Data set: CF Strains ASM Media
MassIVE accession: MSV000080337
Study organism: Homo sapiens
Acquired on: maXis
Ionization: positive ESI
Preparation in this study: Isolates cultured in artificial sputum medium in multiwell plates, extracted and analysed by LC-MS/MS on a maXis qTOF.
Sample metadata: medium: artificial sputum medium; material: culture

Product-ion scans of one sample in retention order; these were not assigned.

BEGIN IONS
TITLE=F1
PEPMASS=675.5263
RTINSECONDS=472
80.024 10
184.073 9
219.109 9
229.144 9
233.164 8
235.846 8
243.133 8
246.277 7
264.264 8
316.227 8
321.240 7
322.277 9
354.941 8
371.964 10
376.245 100
377.250 43
378.236 10
446.404 8
END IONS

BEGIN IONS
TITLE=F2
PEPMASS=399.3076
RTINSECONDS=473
83.067 9
95.089 12
110.100 10
119.087 7
147.052 9
156.102 11
229.120 6
234.997 7
268.013 9
270.008 7
288.244 9
289.060 8
305.076 6
321.874 9
339.309 15
340.360 7
397.187 11
399.307 100
END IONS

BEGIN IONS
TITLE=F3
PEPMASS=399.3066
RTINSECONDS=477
95.089 15
103.055 14
129.071 13
134.102 10
135.117 10
144.102 11
205.158 9
247.968 11
251.969 11
253.195 11
324.222 11
343.202 10
343.235 12
364.252 12
372.244 13
373.999 11
381.308 9
399.308 100
END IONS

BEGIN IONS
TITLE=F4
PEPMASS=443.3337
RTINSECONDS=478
79.055 10
109.103 4
120.093 4
124.049 5
129.058 6
137.104 4
144.831 4
173.103 5
179.181 4
181.124 4
182.131 4
208.139 5
226.151 4
253.059 4
313.016 4
325.210 7
377.278 4
443.333 100
END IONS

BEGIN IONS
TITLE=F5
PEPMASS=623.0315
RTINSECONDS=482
269.932 8
282.277 8
287.947 8
292.923 11
331.956 8
351.957 8
377.231 7
393.967 17
413.976 10
455.983 20
457.976 10
475.997 25
476.990 8
477.989 43
540.006 100
541.011 14
558.013 34
623.031 91
END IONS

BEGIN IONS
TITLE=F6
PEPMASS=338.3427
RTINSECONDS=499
54.899 11
98.993 11
109.061 13
114.086 11
119.087 9
132.955 16
135.077 12
137.097 14
151.093 15
182.115 10
194.078 10
195.089 16
224.128 100
224.157 11
225.133 19
226.106 11
227.075 14
336.252 21
END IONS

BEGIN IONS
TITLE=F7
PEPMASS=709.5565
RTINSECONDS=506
117.088 6
156.875 6
186.076 7
218.842 6
282.280 9
300.200 6
321.147 6
336.295 6
351.283 7
351.795 6
352.787 6
353.267 74
353.340 7
354.266 37
379.281 100
380.285 18
563.558 6
567.548 7
END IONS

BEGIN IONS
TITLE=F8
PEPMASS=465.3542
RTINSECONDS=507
85.063 15
95.085 15
102.092 34
111.145 16
148.972 14
165.207 15
181.121 15
261.251 14
273.258 13
299.061 14
311.294 93
311.339 18
312.294 23
337.090 13
368.350 96
369.362 19
463.281 17
465.354 100
END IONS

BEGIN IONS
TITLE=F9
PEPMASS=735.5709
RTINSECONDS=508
86.098 12
157.122 11
164.013 9
184.074 44
184.165 9
188.160 10
189.124 9
231.083 10
265.267 9
286.840 9
349.211 14
353.304 10
379.279 100
380.284 27
380.347 9
403.276 9
480.314 9
591.561 8
END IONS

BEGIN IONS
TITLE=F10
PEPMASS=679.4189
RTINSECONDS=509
157.099 2
234.179 2
269.139 2
323.176 3
339.225 2
348.187 2
349.210 2
354.118 2
416.179 2
495.264 2
518.803 2
528.296 4
529.307 4
538.374 2
551.323 2
610.298 2
677.419 3
679.417 100
END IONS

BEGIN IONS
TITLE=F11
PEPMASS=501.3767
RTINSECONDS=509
111.111 12
149.065 12
169.083 11
177.051 10
177.159 11
178.015 10
179.067 10
181.086 12
223.067 11
226.950 12
251.127 11
261.135 11
285.149 13
322.335 11
390.269 10
399.226 10
465.346 10
501.374 100
END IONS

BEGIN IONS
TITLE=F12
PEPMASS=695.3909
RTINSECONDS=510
57.054 10
103.039 14
116.056 13
134.102 10
185.091 12
213.104 11
224.129 11
240.250 10
281.136 11
283.283 12
341.297 13
393.260 10
459.264 11
551.515 13
551.832 11
552.504 15
597.490 12
695.394 100
END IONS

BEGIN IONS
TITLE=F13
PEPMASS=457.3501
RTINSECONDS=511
109.068 9
117.157 12
123.041 9
137.128 9
143.085 9
144.097 9
175.149 9
193.026 10
194.989 10
206.956 10
231.171 9
256.269 9
295.248 9
369.358 9
382.365 13
429.053 9
442.356 12
457.349 100
END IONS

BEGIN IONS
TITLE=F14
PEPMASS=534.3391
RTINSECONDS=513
86.094 8
119.091 7
132.106 8
139.078 7
194.052 7
202.050 8
239.127 8
256.161 8
266.249 8
346.050 8
384.014 9
422.217 12
423.221 14
437.236 8
437.681 8
475.395 7
531.402 9
534.340 100
END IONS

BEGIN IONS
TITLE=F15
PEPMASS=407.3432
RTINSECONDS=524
96.086 14
125.063 13
149.026 15
180.095 13
184.074 46
195.089 15
206.171 18
235.187 17
251.994 13
254.912 13
262.261 14
264.266 21
265.277 16
311.285 13
374.861 15
387.239 11
405.303 14
407.342 100
END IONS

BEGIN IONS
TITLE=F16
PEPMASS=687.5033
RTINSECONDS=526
177.109 9
184.075 26
191.182 9
200.026 8
295.224 10
305.145 9
325.271 11
379.230 8
405.231 8
460.282 10
471.295 9
493.292 9
549.485 9
574.436 9
629.415 10
684.812 9
685.434 12
687.501 100
END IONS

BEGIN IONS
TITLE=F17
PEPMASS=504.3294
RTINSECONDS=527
180.138 9
190.124 25
208.131 11
216.099 8
218.117 8
234.115 8
236.127 30
238.136 9
254.140 27
306.180 9
332.180 18
392.203 16
393.211 18
444.308 46
445.314 11
502.315 10
502.352 11
504.330 100
END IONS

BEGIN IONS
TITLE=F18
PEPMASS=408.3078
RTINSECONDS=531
125.003 75
135.116 66
151.093 57
159.044 65
162.115 84
167.049 71
169.075 77
172.987 58
182.084 91
184.071 91
196.098 56
201.042 58
247.164 58
250.176 57
264.274 100
279.076 58
357.312 57
374.183 61
END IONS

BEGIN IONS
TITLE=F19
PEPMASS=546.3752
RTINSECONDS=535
163.810 11
225.074 15
242.019 12
269.121 12
307.250 12
316.271 14
322.116 12
322.136 15
325.096 13
378.229 30
416.238 21
434.249 33
434.287 18
435.254 12
437.213 19
489.316 17
543.385 18
546.376 100
END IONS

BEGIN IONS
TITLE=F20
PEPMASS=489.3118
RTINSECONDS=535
200.161 14
202.129 10
231.104 11
253.100 12
255.249 11
267.080 14
327.293 11
333.159 11
357.158 11
362.131 10
363.172 11
372.340 10
373.169 10
388.284 13
390.167 12
432.304 10
465.847 11
489.312 100
END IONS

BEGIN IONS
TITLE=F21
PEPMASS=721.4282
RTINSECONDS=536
124.109 18
184.074 59
246.084 16
283.283 19
349.108 17
354.222 33
382.310 15
408.294 15
546.297 22
577.516 51
578.516 44
579.529 19
606.314 17
658.435 17
666.478 18
718.452 71
719.456 54
721.429 100
END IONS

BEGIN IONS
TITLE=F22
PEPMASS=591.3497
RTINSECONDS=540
83.022 21
120.087 14
165.036 21
184.076 14
235.129 26
235.174 17
236.175 17
253.135 14
258.195 19
281.137 31
301.210 15
313.203 18
314.210 15
322.178 21
327.334 22
533.341 19
588.545 14
591.348 100
END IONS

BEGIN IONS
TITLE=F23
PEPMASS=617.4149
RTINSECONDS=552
81.070 48
87.047 44
175.080 43
239.085 62
250.976 56
269.146 62
290.183 48
311.159 100
314.950 43
331.956 50
377.224 51
476.000 63
477.996 52
531.347 47
540.000 72
557.391 85
558.019 45
617.414 47
END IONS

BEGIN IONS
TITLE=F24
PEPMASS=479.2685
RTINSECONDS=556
141.014 11
171.087 8
179.082 12
184.883 9
197.143 8
217.151 9
259.990 9
278.150 9
283.018 8
285.159 10
336.247 8
373.257 9
387.321 8
437.273 8
464.119 8
476.392 11
477.252 9
479.270 100
END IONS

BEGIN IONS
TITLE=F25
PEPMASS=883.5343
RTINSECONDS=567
111.112 6
169.119 8
209.000 7
346.180 6
415.172 9
416.174 13
527.307 8
528.305 7
529.307 11
584.379 13
620.288 9
638.309 9
694.356 9
732.421 7
840.003 7
879.438 7
881.602 12
883.533 100
END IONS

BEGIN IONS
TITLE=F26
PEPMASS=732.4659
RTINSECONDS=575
95.922 7
157.122 6
184.074 18
233.153 9
260.164 10
288.159 7
289.175 6
304.148 8
306.166 21
309.292 10
405.286 6
501.307 7
560.326 7
591.537 7
672.445 14
673.447 11
730.447 15
732.466 100
END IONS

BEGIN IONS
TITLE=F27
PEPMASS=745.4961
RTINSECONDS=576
115.077 28
175.130 24
184.074 31
233.173 29
334.190 15
357.210 17
412.251 18
551.350 22
603.524 16
605.552 17
621.415 15
625.467 19
663.488 40
664.496 27
685.469 46
686.477 36
741.517 18
745.491 100
END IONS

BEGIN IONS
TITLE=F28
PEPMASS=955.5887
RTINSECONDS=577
100.084 12
193.114 11
214.138 11
242.280 11
259.168 19
335.020 11
381.300 11
547.380 13
570.398 12
591.189 11
784.643 11
789.534 11
896.264 12
932.461 12
933.596 11
951.538 12
953.568 21
955.594 100
END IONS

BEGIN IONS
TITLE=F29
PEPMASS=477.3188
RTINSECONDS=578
48.071 8
147.153 8
153.054 19
175.138 7
181.121 8
253.064 13
275.134 7
305.121 11
306.121 7
306.177 7
311.293 25
365.194 35
366.196 14
391.168 7
417.301 7
438.222 7
475.382 7
477.318 100
END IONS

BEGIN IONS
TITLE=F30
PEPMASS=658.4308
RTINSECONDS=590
87.041 25
247.061 12
265.147 12
271.162 14
297.132 20
336.174 27
415.288 16
425.404 13
440.263 13
577.472 17
598.395 16
599.459 16
600.445 18
641.490 12
655.471 14
655.556 13
656.462 20
658.429 100
END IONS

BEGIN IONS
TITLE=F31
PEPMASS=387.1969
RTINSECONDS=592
93.072 11
105.069 7
110.102 7
121.031 15
131.082 8
132.038 8
149.022 100
185.096 7
193.188 7
219.215 10
237.148 7
323.266 7
334.361 8
341.206 13
368.349 8
385.297 9
385.422 6
387.197 18
END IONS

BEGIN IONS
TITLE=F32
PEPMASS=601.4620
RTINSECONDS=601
120.087 8
123.115 9
125.132 10
139.076 8
179.112 9
182.155 9
191.125 7
201.152 13
207.105 8
231.122 9
239.007 9
381.257 8
405.322 8
421.255 12
431.250 13
441.666 8
569.577 8
601.463 100
END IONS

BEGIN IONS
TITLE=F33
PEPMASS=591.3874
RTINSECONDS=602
193.049 47
211.060 46
222.969 16
229.070 36
236.163 19
284.120 18
285.131 25
306.100 17
310.310 53
419.241 24
479.260 46
480.267 45
486.310 20
531.366 27
588.423 20
588.546 32
589.580 21
591.386 100
END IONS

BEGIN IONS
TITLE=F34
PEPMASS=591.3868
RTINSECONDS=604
139.075 12
149.059 12
167.071 28
169.086 15
175.041 12
194.048 15
211.059 28
213.078 29
262.117 12
285.134 34
310.313 24
327.334 14
419.246 15
479.261 22
481.277 27
531.366 20
588.547 12
591.387 100
END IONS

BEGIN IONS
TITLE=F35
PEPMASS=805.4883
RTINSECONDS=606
163.111 11
184.073 16
186.124 11
267.121 15
415.175 87
416.178 50
417.182 11
471.237 98
472.242 27
527.301 100
528.304 42
563.227 32
581.242 19
582.240 15
619.290 15
620.294 12
637.297 10
732.421 22
END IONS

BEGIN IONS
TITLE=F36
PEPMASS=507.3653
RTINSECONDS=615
136.038 10
169.047 11
193.048 9
211.060 10
247.089 11
254.243 9
255.233 10
257.298 9
393.223 14
394.229 14
395.241 38
479.883 10
489.428 11
504.284 17
505.345 21
505.420 10
505.462 10
507.364 100
END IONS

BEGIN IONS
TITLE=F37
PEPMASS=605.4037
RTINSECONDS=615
147.081 17
173.079 19
186.126 16
225.078 37
227.093 22
233.126 19
335.271 19
490.318 20
493.277 47
495.265 66
496.272 20
545.379 16
547.386 18
551.331 31
552.347 16
602.443 23
603.413 47
605.401 100
END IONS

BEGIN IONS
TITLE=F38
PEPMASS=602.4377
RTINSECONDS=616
111.118 7
207.066 7
225.075 34
281.138 7
321.129 7
327.304 7
359.322 6
433.252 18
488.299 19
489.298 13
490.314 44
491.311 13
493.279 9
494.272 7
545.377 15
546.378 7
600.425 55
602.439 100
END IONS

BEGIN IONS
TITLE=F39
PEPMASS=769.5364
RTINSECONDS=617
159.880 22
186.126 19
206.136 23
214.161 22
305.148 25
332.151 32
334.162 51
352.190 21
389.203 52
421.257 30
430.286 23
431.027 20
478.329 26
485.311 22
544.297 29
597.372 20
712.463 28
769.531 100
END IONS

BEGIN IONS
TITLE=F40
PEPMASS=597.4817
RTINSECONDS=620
150.092 8
161.058 8
181.072 8
190.121 23
192.137 24
225.075 8
236.135 12
238.142 8
262.105 31
264.123 100
265.127 14
280.118 9
338.201 9
363.173 11
376.177 13
488.298 32
489.303 10
544.361 9
END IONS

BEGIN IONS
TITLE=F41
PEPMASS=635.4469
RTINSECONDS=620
128.066 11
215.759 11
252.063 12
255.223 12
264.270 11
283.306 13
345.274 11
363.170 17
413.293 11
499.271 14
521.302 26
523.325 15
603.596 11
632.422 14
632.457 13
633.376 16
633.433 61
635.448 100
END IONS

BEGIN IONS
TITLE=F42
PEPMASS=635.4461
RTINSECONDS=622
80.945 12
109.099 21
181.089 14
204.985 12
209.040 14
249.187 17
250.253 22
252.261 13
264.266 24
315.183 12
426.298 12
497.273 29
521.307 46
523.324 14
524.326 17
539.115 13
633.429 75
635.451 100
END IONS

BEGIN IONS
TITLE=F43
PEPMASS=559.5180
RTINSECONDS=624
80.950 11
107.966 10
139.071 9
143.085 14
181.089 11
184.076 9
287.164 13
296.270 9
339.169 9
363.169 21
401.233 10
419.223 20
422.307 10
430.257 9
515.313 13
556.577 10
557.436 11
559.516 100
END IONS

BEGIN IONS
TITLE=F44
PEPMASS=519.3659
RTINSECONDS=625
83.087 7
251.046 21
252.049 6
277.107 6
295.113 9
307.114 23
363.170 41
364.175 13
365.177 8
404.959 7
407.243 15
408.248 8
463.268 8
516.363 8
517.262 8
517.351 6
517.460 7
519.364 100
END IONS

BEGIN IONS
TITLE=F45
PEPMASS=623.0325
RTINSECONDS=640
125.996 11
289.947 11
289.987 10
312.011 11
331.954 16
349.962 11
393.974 12
455.984 21
457.983 25
476.000 24
477.983 48
478.995 13
540.007 78
558.020 33
620.356 12
620.444 12
621.511 11
623.033 100
END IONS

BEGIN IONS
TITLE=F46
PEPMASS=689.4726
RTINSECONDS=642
187.997 14
202.108 64
203.107 16
215.107 14
232.133 23
233.119 13
250.142 49
276.126 14
277.133 17
392.208 26
393.215 12
433.237 17
440.350 15
451.241 13
549.494 14
686.450 19
687.417 30
689.473 100
END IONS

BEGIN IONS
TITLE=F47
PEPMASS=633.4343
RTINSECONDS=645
87.045 14
149.026 15
177.085 15
199.203 14
249.074 12
264.268 16
280.262 11
366.193 14
368.262 11
439.084 13
465.255 12
466.242 12
469.316 12
521.311 48
619.511 12
630.483 13
631.395 25
633.432 100
END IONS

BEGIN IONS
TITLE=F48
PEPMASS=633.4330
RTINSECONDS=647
123.079 14
147.071 13
149.094 15
161.096 14
173.121 15
239.046 12
241.076 13
251.130 17
253.274 14
264.268 15
265.263 13
335.105 13
408.386 13
409.184 17
521.308 48
522.310 19
631.398 18
633.432 100
END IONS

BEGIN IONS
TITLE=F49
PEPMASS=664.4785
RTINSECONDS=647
97.008 18
180.068 17
203.131 16
264.270 16
278.183 14
284.807 14
288.125 15
311.200 15
370.918 14
406.303 15
517.363 15
523.471 39
524.477 25
552.355 49
553.348 18
647.640 14
662.494 73
664.480 100
END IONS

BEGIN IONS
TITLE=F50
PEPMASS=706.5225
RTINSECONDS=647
90.038 13
115.074 15
184.074 75
198.090 14
306.137 20
437.265 14
438.284 14
482.270 27
483.270 18
563.504 38
576.383 15
594.397 45
595.406 19
702.504 17
703.442 25
703.505 33
704.442 22
706.522 100
END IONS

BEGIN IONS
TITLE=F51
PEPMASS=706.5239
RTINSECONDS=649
109.101 8
157.117 9
184.072 47
282.278 8
306.132 10
324.139 8
353.148 8
370.198 8
436.263 11
482.274 22
484.281 8
549.404 9
563.503 21
594.394 27
595.409 19
596.408 8
703.501 12
706.521 100
END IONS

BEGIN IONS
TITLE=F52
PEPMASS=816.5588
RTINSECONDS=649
87.044 14
118.121 17
203.133 15
242.130 14
264.259 25
265.108 21
281.035 17
296.119 15
325.128 15
353.295 14
638.611 16
678.686 17
756.547 19
757.540 14
762.467 14
814.550 30
815.035 24
816.557 100
END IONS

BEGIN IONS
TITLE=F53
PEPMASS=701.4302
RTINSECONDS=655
175.130 6
177.117 6
184.074 31
186.131 7
215.108 7
262.161 6
264.266 19
265.268 7
341.194 7
482.002 7
553.388 7
563.497 7
569.335 6
589.362 8
594.394 7
639.507 6
699.435 6
701.432 100
END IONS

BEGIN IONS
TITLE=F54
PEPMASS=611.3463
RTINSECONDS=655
85.078 12
151.040 11
177.083 11
200.127 11
206.199 14
229.837 12
256.973 11
283.262 10
313.181 100
314.181 28
315.181 15
459.839 10
553.390 24
554.347 14
554.397 21
555.391 14
608.444 10
609.344 17
END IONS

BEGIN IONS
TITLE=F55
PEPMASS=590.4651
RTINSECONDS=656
117.084 15
124.047 24
135.119 17
142.095 16
150.064 14
191.029 16
252.265 15
253.274 15
254.246 20
264.267 100
310.309 23
459.311 16
522.868 16
531.380 15
587.552 86
588.070 17
588.480 16
588.548 76
END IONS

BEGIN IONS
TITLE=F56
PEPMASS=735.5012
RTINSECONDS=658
184.074 11
193.085 11
194.088 10
195.098 11
221.080 17
239.089 39
241.099 14
257.104 18
269.101 10
562.336 9
563.405 11
623.373 15
624.388 10
731.514 13
732.532 11
733.485 51
733.584 10
735.501 100
END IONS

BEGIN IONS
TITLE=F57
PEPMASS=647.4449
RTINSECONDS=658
131.032 11
262.886 10
264.268 30
286.141 31
287.137 11
304.153 12
306.164 10
350.154 23
378.227 15
406.226 11
462.279 19
463.276 11
478.917 11
518.342 14
535.319 15
589.529 19
610.597 13
647.446 100
END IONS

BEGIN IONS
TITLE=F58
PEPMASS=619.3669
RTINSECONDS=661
168.004 31
262.999 17
269.933 17
289.944 32
313.182 20
331.960 17
352.945 19
353.976 17
415.973 23
455.987 41
475.997 18
477.987 31
539.249 17
540.006 100
558.021 44
617.415 35
617.588 19
619.368 56
END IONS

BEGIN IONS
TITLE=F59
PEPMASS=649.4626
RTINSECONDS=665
121.065 5
165.089 5
167.068 5
183.063 5
193.048 6
211.058 12
213.075 17
229.071 6
264.266 10
286.141 9
304.161 5
535.320 6
536.324 5
537.338 19
538.343 5
588.529 8
647.448 67
649.461 100
END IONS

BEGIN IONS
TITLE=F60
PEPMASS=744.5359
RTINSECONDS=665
84.046 8
261.103 6
263.275 6
288.117 11
306.139 7
309.146 10
317.154 6
381.245 6
392.296 7
429.253 7
630.400 7
633.421 12
684.516 12
741.536 6
742.522 38
742.630 7
742.703 8
744.534 100
END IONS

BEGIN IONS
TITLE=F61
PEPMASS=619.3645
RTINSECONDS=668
107.970 18
149.137 22
216.097 18
252.932 23
303.297 17
354.368 16
410.957 15
413.973 26
415.971 16
451.019 15
489.300 15
503.459 16
540.002 62
558.013 34
559.511 16
617.440 21
617.481 17
619.369 100
END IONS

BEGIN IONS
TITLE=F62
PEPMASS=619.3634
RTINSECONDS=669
89.991 19
250.960 17
261.161 19
264.270 29
291.929 22
331.956 22
393.975 29
413.987 24
415.971 36
433.880 20
475.985 27
476.996 18
477.986 51
484.996 18
540.002 100
541.003 19
615.564 19
619.370 60
END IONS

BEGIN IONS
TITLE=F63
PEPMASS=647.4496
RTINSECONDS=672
100.913 7
149.063 7
165.054 8
167.067 9
177.052 7
211.059 22
213.076 25
264.268 15
423.202 7
475.296 7
477.315 16
535.321 26
538.339 8
587.433 16
588.423 11
588.541 11
589.443 12
647.450 100
END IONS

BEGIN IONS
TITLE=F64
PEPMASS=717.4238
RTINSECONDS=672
85.105 15
99.078 11
150.142 11
194.161 12
195.135 11
265.254 11
283.290 11
375.077 11
380.238 11
433.235 16
433.309 12
497.280 100
498.283 27
499.294 23
577.522 17
660.335 11
679.004 12
717.416 22
END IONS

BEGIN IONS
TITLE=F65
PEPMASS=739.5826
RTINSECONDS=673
147.055 19
251.086 25
262.144 45
263.083 17
269.094 28
270.754 17
281.155 17
289.892 20
306.136 23
308.150 100
309.153 51
324.143 20
326.157 23
420.276 18
616.500 19
684.513 19
736.454 22
737.467 18
END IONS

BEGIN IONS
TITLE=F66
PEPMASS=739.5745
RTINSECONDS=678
244.130 18
251.091 42
260.137 14
262.142 18
265.137 15
280.154 15
290.144 15
296.252 15
306.133 26
308.148 100
309.154 20
420.277 20
421.305 16
436.272 21
575.425 21
630.402 20
684.520 16
736.456 19
END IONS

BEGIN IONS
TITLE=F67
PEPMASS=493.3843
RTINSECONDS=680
96.087 7
129.989 6
157.009 6
221.158 6
223.126 11
227.992 8
253.064 8
264.271 8
269.135 39
270.136 8
270.317 6
328.825 6
381.260 75
382.262 20
383.265 6
434.285 6
491.345 8
493.382 100
END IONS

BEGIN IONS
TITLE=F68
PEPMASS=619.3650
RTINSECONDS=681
187.094 27
240.255 29
263.233 25
291.932 41
329.975 32
332.957 25
333.948 44
354.943 27
393.969 55
411.987 28
415.967 39
455.988 47
475.993 33
540.006 83
558.011 84
559.495 26
606.613 31
619.366 100
END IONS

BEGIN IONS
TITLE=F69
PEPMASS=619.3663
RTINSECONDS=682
125.989 14
232.997 12
269.241 16
306.230 15
310.990 12
332.989 16
354.950 13
393.974 14
414.990 14
455.988 33
477.991 23
537.395 15
540.001 52
541.008 14
573.346 15
573.432 13
617.353 13
619.368 100
END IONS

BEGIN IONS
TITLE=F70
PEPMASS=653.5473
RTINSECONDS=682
109.115 22
190.124 30
196.987 21
218.118 35
225.076 47
262.108 44
264.122 100
264.273 43
265.128 43
265.244 20
267.090 22
277.219 21
317.209 20
414.220 28
435.268 25
544.359 58
545.364 24
549.318 25
END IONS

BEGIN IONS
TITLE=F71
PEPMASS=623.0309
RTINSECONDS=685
87.045 15
161.018 14
264.267 23
309.952 15
388.346 15
393.966 14
408.928 14
411.990 17
437.215 14
475.995 21
477.994 28
478.995 18
505.392 16
537.132 14
540.005 62
558.015 37
620.378 27
623.033 100
END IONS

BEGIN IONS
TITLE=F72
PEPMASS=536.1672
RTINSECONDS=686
149.046 17
167.054 28
250.250 21
271.274 22
281.048 29
281.293 41
282.275 44
299.062 100
299.305 41
300.067 38
301.057 29
307.150 17
341.025 18
344.976 22
359.026 23
415.036 48
416.041 35
503.104 26
END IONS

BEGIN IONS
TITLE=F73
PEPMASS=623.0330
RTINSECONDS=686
203.933 19
264.267 17
287.958 26
290.009 27
299.282 22
340.368 19
393.975 24
395.967 21
413.981 18
457.982 22
477.984 28
496.269 17
526.985 19
540.006 85
580.978 17
619.372 37
620.366 35
623.031 100
END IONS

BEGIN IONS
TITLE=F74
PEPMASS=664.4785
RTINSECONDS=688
137.067 27
200.121 23
301.182 26
407.350 25
497.318 26
523.479 22
524.490 27
549.341 32
551.326 36
552.328 24
595.518 21
607.458 21
608.388 27
661.467 85
661.586 26
662.465 100
662.557 37
664.476 54
END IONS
